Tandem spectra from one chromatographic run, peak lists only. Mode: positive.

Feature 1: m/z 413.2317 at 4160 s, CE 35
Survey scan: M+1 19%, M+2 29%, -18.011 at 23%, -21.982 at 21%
strong (>30%): 395.4772
medium (5-30%): 180.9849 225.2007 227.1199 229.0172 242.9968 254.2170 255.0508 257.2408 258.9453 267.2521 268.0490 269.1821 275.2855 279.2341 282.3183 283.2596 297.0593 298.9171 303.1767 311.2391 325.3234 329.2708 339.2281 341.1852 352.2022 353.3553 354.1594 355.3289 394.7559 399.4218
weak (<5%): 188.9328 211.0127 237.2863 293.2654 382.9471

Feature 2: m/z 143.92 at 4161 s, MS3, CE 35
strong (>30%): 126.0451
weak (<5%): 113.9286

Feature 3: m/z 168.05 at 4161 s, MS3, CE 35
strong (>30%): 109.9658 126.0240 137.9216 149.7756
medium (5-30%): 122.0815 126.9381 140.2161

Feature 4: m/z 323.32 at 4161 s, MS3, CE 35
strong (>30%): 305.3681
medium (5-30%): 145.1125 147.0370 149.1877 163.0961 167.1180 168.9914 172.9209 182.9970 197.0865 201.1920 211.2025 223.4197 245.7092 247.1322 249.3832 263.2078 265.4769 285.4023 307.1488

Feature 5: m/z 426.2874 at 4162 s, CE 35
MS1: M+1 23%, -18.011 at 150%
strong (>30%): 341.8263 408.0893 409.2018
medium (5-30%): 167.1532 199.2005 201.1542 251.2266 273.2418 281.3212 295.2181 307.0089 312.1396 335.2544 339.2545 365.3881 366.0121 372.8954 384.8580 390.9726
weak (<5%): 237.1737

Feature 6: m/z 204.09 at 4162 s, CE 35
strong (>30%): 114.0240 126.0157 143.9186 167.9842 186.0865
medium (5-30%): 95.9686 138.0056 145.0349 149.9482 156.0405
weak (<5%): 126.9853 173.8410

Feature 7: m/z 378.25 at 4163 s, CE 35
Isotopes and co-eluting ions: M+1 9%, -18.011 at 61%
strong (>30%): 289.0531 329.0498 343.1837 360.0010 361.1318
medium (5-30%): 145.0965 156.9530 170.9994 172.8708 185.1218 188.9844 199.1070 234.0746 290.0571 301.3023 318.2778 347.2632
weak (<5%): 120.8566 159.2032 272.8225 348.2827

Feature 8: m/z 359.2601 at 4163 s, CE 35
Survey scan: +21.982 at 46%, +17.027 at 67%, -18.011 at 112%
strong (>30%): 341.2632
medium (5-30%): 251.3117 265.1949 269.1815 323.1776
weak (<5%): 121.1431 208.8774 227.1685 238.1972 275.7929 305.1343 313.0034 336.8179 340.1487 342.0752

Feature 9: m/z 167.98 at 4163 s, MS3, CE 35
strong (>30%): 110.0147 125.9479 150.1069
medium (5-30%): 126.9518 137.3829 138.1874
weak (<5%): 79.8413 108.0620 122.0891

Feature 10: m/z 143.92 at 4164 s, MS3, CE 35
strong (>30%): 125.9110

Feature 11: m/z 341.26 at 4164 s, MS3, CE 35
strong (>30%): 323.2391
medium (5-30%): 158.6337 166.8057 198.7821 201.0694 215.0973 233.1804 251.2131 269.2657 276.8894 313.4623
weak (<5%): 132.9389 135.1358 148.9300 150.8680 253.2556 267.2994 270.9607 279.2246 284.9465 295.3816 305.4466 318.0957

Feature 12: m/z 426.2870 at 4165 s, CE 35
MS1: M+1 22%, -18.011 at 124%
strong (>30%): 174.9747 339.3351 354.4045 382.1803 385.1414 408.2423 409.2859 410.0183 411.2079
medium (5-30%): 156.9623 171.1923 183.0044 185.0371 203.1371 211.2040 233.1251 241.1142 251.0338 256.2372 268.0974 289.1005 300.3576 301.3135 313.3638 323.1215 328.3561 332.9954 337.7718 341.3647 355.3333 361.3260 363.3077 366.7650 368.1990 389.8983 417.9331

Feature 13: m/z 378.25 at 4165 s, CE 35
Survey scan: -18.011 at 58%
strong (>30%): 342.8645 359.9992 361.0519
medium (5-30%): 108.9250 110.9755 129.1571 133.0926 138.9919 141.1668 147.1144 153.0103 167.0192 169.1801 179.1785 181.1641 187.0897 189.2180 190.7964 197.1782 201.1247 261.0125 267.0619 288.9334 290.9629 303.3217 314.9850 329.1191 332.3013 333.2304 336.9269 355.3936
weak (<5%): 154.9865 225.1038 242.8767 311.2576 323.2564

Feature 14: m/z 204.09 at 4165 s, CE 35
strong (>30%): 113.9208 126.0039 144.0210 167.8980 186.0764
medium (5-30%): 95.9810 126.9501 137.9152 145.0405 150.0171 156.0435
weak (<5%): 84.0012 84.8886 97.0138 162.0514 174.0145

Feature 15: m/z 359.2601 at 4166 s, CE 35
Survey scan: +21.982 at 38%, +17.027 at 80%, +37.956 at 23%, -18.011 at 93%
strong (>30%): 341.1977
medium (5-30%): 247.2900 265.1368 323.0714 342.1432
weak (<5%): 243.0226 245.3113 277.8087 339.0637

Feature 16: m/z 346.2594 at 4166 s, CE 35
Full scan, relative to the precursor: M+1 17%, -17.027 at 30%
strong (>30%): 275.2739 314.9700 328.2893 329.1391
medium (5-30%): 109.1274 135.0185 144.9398 147.1883 153.1133 163.1827 168.9807 190.9740 196.9818 210.9754 212.9535 225.2641 227.1249 232.1656 233.0531 235.0769 261.2290 279.2310 283.1923 297.0685 305.2146
weak (<5%): 112.9589 121.0529 174.0765 187.2177 192.8926 268.7865 273.2150 330.9067 337.2355

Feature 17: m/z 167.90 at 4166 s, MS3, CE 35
strong (>30%): 109.9225 125.9827 150.0966
medium (5-30%): 96.0132 98.9679 107.8834 121.9234 126.8756 140.1106
weak (<5%): 98.0861 108.6176 124.9990 138.0357

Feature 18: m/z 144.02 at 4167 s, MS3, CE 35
strong (>30%): 126.0297

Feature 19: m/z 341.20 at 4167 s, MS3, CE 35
strong (>30%): 323.2505
medium (5-30%): 107.1079 124.9380 134.9467 149.0932 173.0549 182.9888 187.1007 191.2850 196.7693 230.8955 247.3009 277.1734 298.1531
weak (<5%): 123.1225 175.2539 251.0292 293.5976

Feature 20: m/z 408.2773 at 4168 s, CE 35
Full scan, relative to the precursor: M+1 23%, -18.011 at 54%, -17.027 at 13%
strong (>30%): 355.2914 390.4296
medium (5-30%): 122.9599 175.2282 186.8468 199.1882 200.8342 241.2147 243.1694 250.9365 255.0192 256.8606 297.1213 319.3614 337.3443 341.2817 347.9877 353.1700 358.3275 359.2200 363.3269 366.9907 378.8661 386.2037 391.2937
weak (<5%): 227.2244 229.1510 264.9745 281.2122 295.2391 318.0850 320.7974 373.4058

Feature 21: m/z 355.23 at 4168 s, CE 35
strong (>30%): 337.3235
medium (5-30%): 261.2980 313.8922
weak (<5%): 225.1518 252.9507 281.1547 297.0885 319.1896 334.1455

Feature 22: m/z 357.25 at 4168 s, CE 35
strong (>30%): 339.3024
medium (5-30%): 321.3803
weak (<5%): 183.0485 185.1749 197.0517 202.9553 211.2197 257.3210 263.1579 292.1378 293.3281 307.8456 315.8886 335.3131 340.3969

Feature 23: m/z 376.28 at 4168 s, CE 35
strong (>30%): 340.8027 357.6565 358.6649
medium (5-30%): 139.0010 154.9907 173.1471 178.9000 195.1484 231.2744 247.9870 282.1732 286.9705 291.2153 302.2162 327.0694 359.4330

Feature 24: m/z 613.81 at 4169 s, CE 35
strong (>30%): 387.2156 595.0805
medium (5-30%): 413.4913 423.3966 425.3909 453.3499 455.5010 480.1700 481.3271 503.2438 515.2755 549.8401 567.2748 577.3088 595.7785
weak (<5%): 508.8875 549.0577 564.4814

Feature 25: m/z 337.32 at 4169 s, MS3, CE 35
strong (>30%): 319.3179
medium (5-30%): 146.9889 153.2558 161.2167 185.3939 191.1392 195.2242 211.0983 227.2846 230.9994 237.4582 301.3467 309.3527
weak (<5%): 132.8902 145.0793 150.2100 183.0244 197.0913 222.9263 233.0818 255.3635 263.4512 265.1719

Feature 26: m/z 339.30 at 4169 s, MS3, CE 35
strong (>30%): 321.4169
medium (5-30%): 135.0271 150.5593 203.2679 217.3531 292.3162 297.3768
weak (<5%): 103.3455 163.1617 185.1817 201.1047 243.0576 245.4615 293.3902

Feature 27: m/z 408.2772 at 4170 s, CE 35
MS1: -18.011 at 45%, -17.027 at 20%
strong (>30%): 337.2508 359.1270 367.1597 390.1970 391.3987 400.3340
medium (5-30%): 163.0527 170.9422 188.9166 211.2476 213.1510 236.9435 249.2848 255.0111 274.2528 281.2258 315.1992 323.3221 331.3088 338.1646 341.2906 345.0594 363.1922 364.0878 372.2483 373.1786 379.0270 393.0671
weak (<5%): 301.2968

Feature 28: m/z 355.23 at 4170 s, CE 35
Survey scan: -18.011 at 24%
strong (>30%): 337.3304
medium (5-30%): 314.0121
weak (<5%): 265.2334 319.0125

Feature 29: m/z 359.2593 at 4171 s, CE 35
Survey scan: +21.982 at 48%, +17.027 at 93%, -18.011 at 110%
strong (>30%): 341.2551
medium (5-30%): 247.2553 251.2635 269.2128 293.1392 323.3815 328.2716
weak (<5%): 243.1466 265.2121 285.1846 296.3305 299.1575 315.2847 342.0399

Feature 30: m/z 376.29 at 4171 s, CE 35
strong (>30%): 277.2726 291.1828 313.1932 320.1259 327.2329 341.1882 358.2293 359.1940
medium (5-30%): 112.9628 149.0343 161.9502 174.9833 197.1111 209.1831 225.1391 237.1671 241.1140 243.2699 245.0606 246.2776 261.1063 271.3390 279.3248 288.2429 305.3361 309.1249 311.0684 319.2358 321.2980 323.2970 330.1459 335.0712 344.8530 352.6534 361.1129 362.3044

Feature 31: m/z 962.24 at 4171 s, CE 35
strong (>30%): 441.0522 621.1061

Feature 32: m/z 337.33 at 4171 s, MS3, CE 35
strong (>30%): 135.1172 239.6209 319.1208
medium (5-30%): 125.7798 173.0973 175.3464 183.0163 185.1846 195.2146 217.1806 227.2477 234.4139 243.1884 263.0385 275.4041 283.4750 294.2347 301.2015

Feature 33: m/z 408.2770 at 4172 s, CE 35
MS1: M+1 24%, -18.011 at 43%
strong (>30%): 390.3838 391.3189
medium (5-30%): 169.1508 208.8504 241.0704 257.0953 265.0205 317.9978 318.7243 337.0647 341.2167 343.1091 344.8195 355.1118 359.2119 362.2025 373.0746 377.0345
weak (<5%): 130.9073 137.0661 154.9894 166.9827 181.0718 198.0949 219.1257 227.0062 232.9044 234.2892 242.9125 301.1700 378.2270 399.4059

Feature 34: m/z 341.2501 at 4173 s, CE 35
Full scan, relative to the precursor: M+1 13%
strong (>30%): 325.2738
weak (<5%): 307.2438

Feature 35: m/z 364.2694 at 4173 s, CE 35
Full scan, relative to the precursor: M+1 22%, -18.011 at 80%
strong (>30%): 273.7585 277.1630 305.3388 329.1226 346.2495 347.2240 355.9107
medium (5-30%): 115.1380 122.9004 124.9542 139.0230 149.0751 156.0014 167.1483 188.9154 190.8662 202.9155 206.9494 215.0858 225.2686 233.1742 251.2622 262.2402 286.7282 297.0472 302.1435 310.3675 315.3871 318.0178 320.2362 328.0629 329.9813 333.1413 334.1175
weak (<5%): 288.0959 317.3774

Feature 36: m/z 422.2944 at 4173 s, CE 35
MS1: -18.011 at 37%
strong (>30%): 337.2464 386.9748 403.9400
medium (5-30%): 132.8936 155.0860 156.9454 161.0406 182.8094 197.1172 238.9723 240.2476 251.2469 255.1101 263.2216 275.1814 279.1519 283.0841 283.9643 285.2556 295.3682 297.3634 300.9060 311.1748 313.7903 346.2726 350.7568 355.2680 362.3208 369.2753 372.8833 378.9218 381.2450 385.8795 391.3127 405.0296 413.9147

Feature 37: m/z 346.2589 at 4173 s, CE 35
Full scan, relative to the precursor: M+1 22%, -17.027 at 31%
strong (>30%): 272.2479 275.1622 293.3181 315.3524 328.2623
medium (5-30%): 122.9849 127.1350 151.1882 156.9936 163.2119 166.9571 169.0617 170.9424 194.8004 196.8134 201.1858 223.2109 225.0977 231.1893 237.0221 241.0822 253.2902 261.1750 297.2676 311.1398 329.0887
weak (<5%): 187.2063 199.0225 217.0969 219.1027 226.2534 288.2657

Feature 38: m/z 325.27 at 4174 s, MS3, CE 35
strong (>30%): 211.0146 228.9407 307.2030
medium (5-30%): 94.8640 111.0848 123.2622 159.0841 166.4569 169.2124 195.0637 203.1810 243.2188 247.3268 267.2200 269.2966
weak (<5%): 134.9145 183.3654 184.9407 212.8381 249.4377

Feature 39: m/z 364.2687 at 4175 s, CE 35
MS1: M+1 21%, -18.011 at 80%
strong (>30%): 177.1882 203.1672 305.1631 329.0024 333.8234 335.1204 346.2865 347.3474
medium (5-30%): 141.0808 175.2258 181.2020 199.8456 221.0198 266.7272 275.1321 279.2106 304.2305

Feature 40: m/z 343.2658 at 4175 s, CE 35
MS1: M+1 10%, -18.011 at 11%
strong (>30%): 325.3181
weak (<5%): 297.2161 307.1331

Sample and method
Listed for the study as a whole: food metagenome, blank sample
MS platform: LTQ-FT (Thermo Fisher Scientific)
This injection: food: Lactic acid bacteria beverages; organism: food metagenome
Data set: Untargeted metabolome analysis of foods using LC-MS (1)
